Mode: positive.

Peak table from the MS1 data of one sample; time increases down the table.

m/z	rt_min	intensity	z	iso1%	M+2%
104.053	1.45	4.3e1	-	-	-
141.017	1.49	5.8e1	-	-	-
450.980	1.49	5.3e1	-	-	-
222.061	1.49	4.6e1	-	-	-
405.976	1.49	3.8e1	-	-	-
134.042	1.49	1.7e1	-	-	-
113.023	1.50	6.7e1	-	-	-
125.023	1.50	5.8e1	-	-	-
227.011	1.50	5.8e1	-	-	-
148.059	1.50	4.5e1	-	-	-
452.974	1.50	3.4e1	-	-	-
123.005	1.50	2.4e1	-	-	-
143.034	1.51	4.8e1	-	-	-
157.009	1.51	4.4e1	-	-	-
440.973	1.51	4.1e1	-	-	-
247.126	1.51	3.8e1	-	-	-
189.117	1.51	2.8e1	-	-	-
182.085	1.51	2.6e1	-	-	-
113.963	1.51	2.0e1	-	-	-
111.007	1.52	6.1e1	-	-	-
407.026	1.52	3.3e1	-	-	-
391.980	1.52	2.7e1	-	-	-
287.968	1.52	2.2e1	-	-	-
157.013	1.53	6.5e1	-	-	-
381.075	1.53	4.6e1	-	-	-
147.029	1.53	3.7e1	-	-	-
116.070	1.53	1.6e1	-	-	-
390.994	1.53	1.5e1	-	-	-
451.980	1.54	2.3e1	-	-	-
187.103	1.54	2.2e1	-	-	-
675.174	1.54	1.8e1	-	-	-
674.154	1.54	1.6e1	-	-	-
568.131	1.55	2.1e1	-	-	-
291.956	1.55	1.5e1	-	-	-
256.120	1.56	2.0e1	-	-	-
130.048	1.57	5.3e1	-	-	-
188.090	1.57	2.2e1	-	-	-
130.968	1.57	1.8e1	-	-	-
381.067	1.58	4.9e1	-	-	-
158.962	1.59	3.2e1	-	-	-
